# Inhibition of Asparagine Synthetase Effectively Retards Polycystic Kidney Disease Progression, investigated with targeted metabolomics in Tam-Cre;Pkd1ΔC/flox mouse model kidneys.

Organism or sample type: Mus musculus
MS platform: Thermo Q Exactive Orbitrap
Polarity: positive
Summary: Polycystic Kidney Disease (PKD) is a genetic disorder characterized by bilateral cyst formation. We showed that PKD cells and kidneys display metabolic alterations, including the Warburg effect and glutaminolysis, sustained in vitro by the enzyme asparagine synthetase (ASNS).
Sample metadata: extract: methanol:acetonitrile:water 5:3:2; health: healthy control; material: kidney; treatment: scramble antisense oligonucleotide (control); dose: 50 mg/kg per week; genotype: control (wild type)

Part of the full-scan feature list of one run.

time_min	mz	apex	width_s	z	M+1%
3.15	169.145	1.7e5	2	-	-
3.15	533.046	1.3e5	2	3	83
3.15	101.071	1.0e6	6	-	-
3.15	790.553	1.3e5	2	2	108
3.16	711.505	3.9e5	2	2	79
3.16	534.698	1.3e5	2	3	73
3.16	713.983	1.2e5	2	2	103
3.17	689.492	3.2e5	2	2	74
3.17	768.539	1.8e5	2	2	83
3.17	691.970	1.5e5	2	2	100
3.17	471.366	7.3e4	3	-	-
3.17	520.357	7.1e4	2	3	56
3.18	771.518	8.1e4	3	-	-
3.19	746.527	2.2e5	2	2	84
3.19	749.004	9.4e4	2	2	84
3.19	667.479	3.5e5	2	2	63
3.19	669.957	1.8e5	2	2	70
3.20	726.991	1.1e5	2	2	69
3.20	724.512	1.9e5	2	2	90
3.21	647.944	1.9e5	2	2	56
3.21	645.466	3.2e5	2	2	76
3.22	568.340	4.2e5	9	1	32
3.22	702.500	2.2e5	2	2	79
3.22	704.978	1.0e5	2	2	74
3.22	128.118	1.2e6	1	-	-
3.22	625.930	1.5e5	2	2	66
3.22	590.322	8.7e4	10	1	42
3.23	87.092	1.6e6	5	-	-
3.23	623.453	3.4e5	2	2	74
3.23	683.466	7.1e4	2	-	-
3.23	680.487	2.2e5	2	2	75
3.23	110.522	1.4e5	4	-	-
3.24	603.917	1.6e5	2	2	61
3.24	682.965	1.0e5	2	-	-
3.24	601.440	3.8e5	2	2	64
3.24	628.195	2.5e5	2	1	49
3.24	658.474	1.8e5	3	2	92
3.24	633.150	7.6e4	2	-	-
3.25	126.103	7.8e5	1	-	-
3.25	660.951	9.5e4	2	2	75
3.25	139.074	7.0e4	4	-	-
3.26	579.426	2.6e5	3	2	64
3.27	611.185	3.2e5	13	-	-
3.27	636.461	1.6e5	2	2	83
3.27	581.904	1.3e5	2	2	71
3.27	638.938	7.9e4	2	2	72
3.28	613.182	8.6e4	11	-	-
3.28	111.020	4.6e5	6	-	-
3.28	557.413	2.7e5	2	2	68
3.29	344.262	7.0e5	3	1	22
3.29	559.891	1.2e5	2	2	59
3.29	405.357	6.8e4	3	-	-
3.29	616.925	7.2e4	2	2	70
3.30	610.184	6.2e5	13	-	-
3.30	535.400	2.8e5	2	2	72
3.30	427.339	2.3e5	3	1	23
3.30	614.447	1.7e5	2	2	65
3.30	422.384	1.4e5	4	1	31
3.30	662.448	7.2e4	2	2	93
3.30	144.982	8.8e5	30	-	-
3.30	612.181	2.2e5	12	-	-
3.30	537.878	1.4e5	2	2	68
3.31	592.434	1.2e5	2	2	59
3.32	515.865	9.7e4	2	2	71
3.32	126.103	8.2e5	6	-	-
3.32	513.387	2.1e5	3	2	71
3.32	570.421	8.4e4	2	2	70
3.33	87.092	1.4e6	4	-	-
3.33	640.434	1.3e5	2	2	73
3.33	370.277	9.4e4	3	-	-
3.34	491.374	2.0e5	2	2	54
3.34	493.852	9.2e4	2	2	74
3.35	96.056	2.4e5	9	-	-
3.35	100.063	2.1e5	2	-	-
3.35	100.059	1.6e5	2	-	-
3.35	471.839	8.3e4	2	-	-
3.35	124.051	8.3e4	15	-	-
3.35	126.066	7.0e4	5	-	-
3.36	128.118	1.1e6	9	-	-
3.36	618.421	1.1e5	3	2	84
3.36	469.361	7.9e4	2	2	62
3.38	111.020	4.1e5	4	-	-
3.38	126.103	1.0e6	2	-	-
3.38	175.098	1.4e5	10	-	-
3.38	110.071	1.5e6	10	-	-
3.38	95.061	7.5e5	7	-	-
3.38	122.071	6.7e5	6	-	-
3.38	99.092	5.1e5	11	-	-
3.38	129.066	3.4e5	5	-	-
3.38	100.040	2.1e5	2	-	-
3.38	101.108	2.1e5	10	-	-
3.38	138.066	1.9e5	4	-	-
3.38	108.068	1.9e5	7	-	-
3.38	200.093	1.7e5	10	-	-
3.38	137.082	1.5e5	11	-	-
3.38	174.090	1.5e5	13	-	-
3.38	141.085	1.3e5	2	-	-
3.38	118.050	6.5e4	4	-	-
3.39	596.408	1.7e5	3	2	57
3.40	519.139	9.8e4	7	-	-
